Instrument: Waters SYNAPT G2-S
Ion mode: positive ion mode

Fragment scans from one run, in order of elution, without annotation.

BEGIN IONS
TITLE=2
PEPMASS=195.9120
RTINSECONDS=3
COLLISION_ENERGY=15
138.953 40
138.963 46
140.962 28
146.017 48
146.133 29
155.885 23
156.992 45
167.071 35
175.210 31
176.983 100
178.845 25
181.204 23
END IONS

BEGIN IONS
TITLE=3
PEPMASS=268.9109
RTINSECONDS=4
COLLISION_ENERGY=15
108.026 43
130.907 37
132.904 80
133.910 37
134.102 37
148.923 37
150.913 76
155.086 100
158.891 33
166.932 50
169.886 65
181.919 61
192.909 33
198.930 61
200.885 83
204.224 54
210.883 65
212.868 52
END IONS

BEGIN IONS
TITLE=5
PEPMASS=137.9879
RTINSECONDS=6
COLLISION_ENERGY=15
115.973 100
END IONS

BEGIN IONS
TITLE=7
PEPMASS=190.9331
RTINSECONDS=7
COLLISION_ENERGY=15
100.933 39
107.050 100
111.949 41
132.902 32
139.936 37
150.968 59
156.891 29
168.040 53
168.805 100
173.114 39
186.881 65
END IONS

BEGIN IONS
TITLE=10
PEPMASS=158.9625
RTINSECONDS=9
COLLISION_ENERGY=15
100.931 100
121.078 36
END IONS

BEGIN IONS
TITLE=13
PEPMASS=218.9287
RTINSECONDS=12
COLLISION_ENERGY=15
118.921 100
120.954 31
132.900 43
142.933 38
148.917 52
154.945 54
158.919 56
177.051 89
178.904 35
204.085 54
END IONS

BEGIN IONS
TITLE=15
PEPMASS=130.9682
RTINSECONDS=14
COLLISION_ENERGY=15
113.964 100
END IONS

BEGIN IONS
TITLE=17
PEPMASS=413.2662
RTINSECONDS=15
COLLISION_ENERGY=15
101.855 62
117.892 46
140.133 51
193.901 46
206.028 54
232.946 61
240.810 100
249.836 66
250.840 62
254.792 48
267.844 79
278.287 46
296.000 98
301.140 96
314.966 66
338.760 59
350.820 48
350.937 86
END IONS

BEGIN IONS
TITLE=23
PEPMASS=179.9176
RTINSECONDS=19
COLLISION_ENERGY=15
123.068 51
131.864 100
136.100 44
148.894 51
158.179 68
163.042 76
164.043 46
END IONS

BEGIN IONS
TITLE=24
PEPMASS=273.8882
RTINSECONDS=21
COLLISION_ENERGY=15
128.872 26
133.909 100
133.914 63
144.869 29
148.923 39
149.905 67
167.917 85
168.926 31
172.861 34
180.082 56
192.870 69
196.864 26
203.915 31
210.873 46
213.121 26
214.916 31
232.871 28
264.804 26
END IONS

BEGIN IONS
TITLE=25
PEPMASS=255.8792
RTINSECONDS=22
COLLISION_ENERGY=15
132.904 100
133.913 76
134.902 26
140.073 49
149.906 59
150.914 26
151.924 69
166.934 37
167.915 32
167.919 48
172.154 31
180.920 57
184.944 34
198.927 32
198.935 47
199.924 59
209.896 33
209.934 41
END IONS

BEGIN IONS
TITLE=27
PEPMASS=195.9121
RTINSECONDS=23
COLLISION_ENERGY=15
111.948 30
111.968 32
112.900 28
117.969 27
120.862 32
121.016 65
127.913 43
133.914 39
137.924 58
138.962 100
146.097 50
149.040 62
149.123 37
156.962 25
173.024 57
186.045 65
END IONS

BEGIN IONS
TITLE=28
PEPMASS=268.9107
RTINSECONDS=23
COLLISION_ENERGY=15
133.115 35
134.915 40
149.911 100
157.174 27
165.928 44
166.933 27
173.792 35
192.868 38
195.917 51
210.878 27
212.876 31
214.831 64
224.141 31
244.748 38
END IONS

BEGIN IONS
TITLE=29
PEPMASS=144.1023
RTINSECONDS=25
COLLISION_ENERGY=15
144.101 93
144.203 100
END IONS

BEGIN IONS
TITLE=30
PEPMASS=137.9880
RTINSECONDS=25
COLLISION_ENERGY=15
136.073 100
END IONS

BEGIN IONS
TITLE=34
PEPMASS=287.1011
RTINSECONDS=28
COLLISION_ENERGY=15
113.969 13
130.908 13
132.904 42
149.906 19
157.874 13
163.041 32
170.868 23
184.941 15
209.868 19
209.875 100
209.880 44
210.873 15
211.867 13
213.876 17
230.862 21
250.905 15
267.186 15
268.910 18
END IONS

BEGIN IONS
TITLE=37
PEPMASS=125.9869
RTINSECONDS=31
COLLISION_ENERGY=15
100.968 75
109.877 100
117.043 94
END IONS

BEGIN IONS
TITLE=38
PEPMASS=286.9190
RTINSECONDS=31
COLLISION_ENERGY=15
130.980 19
151.053 17
158.902 12
171.857 13
187.832 14
209.872 100
210.137 14
210.874 21
212.868 17
227.884 27
227.915 19
228.884 11
228.898 13
242.887 12
245.886 10
245.893 13
249.735 10
250.899 19
END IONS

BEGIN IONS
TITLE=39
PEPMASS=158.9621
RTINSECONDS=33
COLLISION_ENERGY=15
101.060 73
102.528 100
116.932 53
END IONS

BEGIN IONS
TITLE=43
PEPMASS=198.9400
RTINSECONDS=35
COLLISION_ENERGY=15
100.074 32
100.957 26
108.960 100
110.960 42
112.922 25
124.940 22
124.944 99
132.084 90
138.975 53
139.016 25
140.916 79
141.834 25
142.951 25
154.048 90
155.967 22
158.927 37
184.963 42
END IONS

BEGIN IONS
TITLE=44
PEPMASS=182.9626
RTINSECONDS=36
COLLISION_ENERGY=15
108.940 69
112.039 35
114.954 31
124.937 71
134.171 31
136.036 43
140.918 77
142.951 42
144.953 100
END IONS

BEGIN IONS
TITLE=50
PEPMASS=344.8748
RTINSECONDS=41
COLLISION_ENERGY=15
136.046 27
164.930 24
173.027 100
173.033 23
175.132 31
186.914 56
202.878 24
202.888 90
212.852 23
213.108 26
214.060 36
236.068 31
243.011 30
275.900 26
277.091 27
288.856 27
327.113 34
328.983 37
END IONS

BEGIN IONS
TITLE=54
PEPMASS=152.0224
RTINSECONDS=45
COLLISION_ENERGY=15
106.232 100
END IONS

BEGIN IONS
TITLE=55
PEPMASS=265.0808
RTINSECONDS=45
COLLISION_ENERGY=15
114.067 39
140.073 100
156.010 78
163.123 43
163.970 72
166.823 30
174.078 41
176.082 43
END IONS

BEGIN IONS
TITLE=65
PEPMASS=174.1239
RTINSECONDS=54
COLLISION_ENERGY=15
110.035 44
117.067 38
130.065 100
130.122 38
134.006 30
142.909 39
146.059 40
END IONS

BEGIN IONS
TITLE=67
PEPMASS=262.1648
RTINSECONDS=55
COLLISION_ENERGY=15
114.093 85
126.052 67
129.971 77
141.838 59
141.865 72
144.095 62
144.103 85
149.821 64
156.100 71
162.024 79
164.195 62
171.966 93
176.989 75
178.180 72
184.801 100
204.005 69
219.259 75
262.162 99
END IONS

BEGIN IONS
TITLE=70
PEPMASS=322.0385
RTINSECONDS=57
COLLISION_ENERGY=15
100.021 20
136.024 27
136.090 25
149.097 25
152.034 66
170.080 23
188.044 21
194.047 30
197.957 28
201.045 25
206.048 31
216.119 26
218.016 26
230.129 45
235.008 31
264.007 45
280.027 85
322.039 100
END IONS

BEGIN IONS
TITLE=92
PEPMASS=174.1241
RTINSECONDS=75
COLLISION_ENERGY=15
100.130 11
102.093 15
112.891 9
119.061 8
130.067 9
130.124 9
130.945 8
132.048 19
132.959 12
134.062 8
139.003 41
146.099 11
159.066 55
162.053 9
163.176 16
174.126 100
END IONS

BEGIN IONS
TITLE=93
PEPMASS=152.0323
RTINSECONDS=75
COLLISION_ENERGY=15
108.046 30
108.052 33
110.036 89
110.058 45
110.062 100
110.072 14
135.057 28
136.039 99
136.074 27
147.099 25
END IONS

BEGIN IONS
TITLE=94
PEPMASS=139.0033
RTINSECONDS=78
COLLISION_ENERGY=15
100.075 95
100.933 95
113.035 82
115.055 100
END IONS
